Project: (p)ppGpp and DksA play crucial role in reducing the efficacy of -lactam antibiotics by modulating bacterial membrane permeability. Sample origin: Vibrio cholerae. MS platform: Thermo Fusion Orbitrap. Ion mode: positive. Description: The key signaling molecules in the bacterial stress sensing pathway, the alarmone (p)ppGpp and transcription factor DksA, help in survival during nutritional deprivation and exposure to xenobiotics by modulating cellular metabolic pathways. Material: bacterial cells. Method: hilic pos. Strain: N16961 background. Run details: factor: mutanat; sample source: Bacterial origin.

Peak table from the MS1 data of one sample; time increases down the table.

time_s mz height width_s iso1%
964 243.2319 4.6e3 184 -
966 280.2759 4.6e3 14 -
968 221.1536 7.7e3 53 -
971 263.2493 7.9e3 57 -
971 75.0554 5.3e3 161 -
973 195.1228 1.2e4 50 -
975 248.2302 4.6e3 179 -
976 101.0962 6.3e3 25 -
980 239.1490 5.1e3 35 -
982 113.0710 5.2e3 302 -
982 274.2459 4.8e3 30 -
984 473.2649 5.8e3 27 -
985 202.0560 1.7e4 330 -
985 186.0431 9.8e3 225 -
987 175.1329 8.8e3 53 -
987 132.0656 6.1e3 87 -
991 184.0455 6.1e4 262 -
992 269.2476 6.3e3 126 -
992 421.3223 5.6e3 71 -
994 158.0125 4.7e4 257 8
996 79.0214 2.4e4 206 -
1007 74.0966 2.9e4 230 -
1007 83.0605 5.0e3 106 -
1008 207.1744 7.1e3 16 -
1010 113.0710 4.6e3 18 -
1014 305.2516 1.5e4 266 -
1017 146.0812 7.6e3 229 -
1017 128.0707 5.1e3 262 -
1019 97.1013 4.7e3 11 -
1024 429.0889 7.2e3 82 -
1024 270.8287 5.5e3 92 -
1024 298.1722 4.7e3 39 -
1030 287.2217 5.3e4 332 -
1030 124.0394 3.2e4 596 -
1030 109.1013 5.4e3 112 -
1030 388.7203 4.5e3 23 -
1031 115.0948 4.4e4 582 -
1031 185.1173 6.0e3 64 -
1031 84.0445 4.9e3 80 -
1033 175.1329 8.1e3 16 -
1033 174.1125 5.2e3 151 -
1037 98.9755 1.2e4 369 -
1037 115.0755 8.2e3 113 -
1037 136.0758 6.9e3 172 -
1037 538.1627 5.1e3 97 -
1038 195.1228 8.5e3 32 -
1038 155.1067 5.9e3 163 -
1042 282.2216 1.5e4 254 -
1044 219.0176 9.8e3 160 -
1044 351.3300 4.9e3 67 -
1046 297.1688 2.7e4 76 -
1047 200.0230 5.7e4 218 -
1047 256.2635 7.7e3 147 -
1049 259.2129 1.7e4 81 -
1049 107.0704 1.6e4 745 -
1049 99.1169 7.6e3 204 -
1051 465.1424 5.6e4 248 15
1053 136.0618 2.8e4 215 -
1053 217.1071 1.5e4 259 -
1053 236.1129 4.7e3 43 -
1054 263.2493 8.3e3 51 -
1054 152.1282 8.3e3 131 -
1054 195.1227 7.7e3 12 -
1054 70.0653 4.7e3 60 -
1056 219.1744 5.2e3 300 -
1058 113.0710 4.8e3 57 -
1060 169.1223 7.2e3 162 -
1060 172.8514 4.5e3 48 -
1062 136.1050 1.2e4 497 -
1062 257.2476 8.7e3 147 -
1062 138.9195 5.8e3 220 -
1063 247.2268 2.0e4 745 -
1063 218.0336 1.3e4 231 -
1063 114.0663 5.5e3 211 -
1063 351.3300 4.9e3 34 -
1063 450.7205 4.6e3 21 -
1065 115.0948 4.1e4 57 -
1065 151.1118 6.1e3 78 -
1067 447.1166 2.0e4 243 -
1067 153.0911 4.6e3 115 -
1069 158.9965 8.9e3 284 -
1069 195.1227 7.6e3 12 -
1070 201.0720 8.2e3 243 -
1072 123.0554 2.7e4 99 -
1072 141.0911 5.0e3 181 -
1074 142.0863 4.6e3 11 -
1077 176.0231 1.0e4 201 -
1079 195.1226 8.5e3 9 -
1079 429.0890 7.9e3 121 -
1079 141.0659 4.9e3 14 -
1081 484.0761 7.5e3 46 -
1081 75.0554 6.1e3 16 -
1081 372.3191 5.8e3 57 -
1083 116.0166 9.6e3 385 -
1083 73.0649 7.1e3 85 -
1083 127.0754 4.8e3 186 -
1086 86.0602 5.0e3 121 -
1088 345.0871 5.3e3 110 -
1090 75.0918 1.2e4 105 -
1090 111.0806 7.4e3 106 -
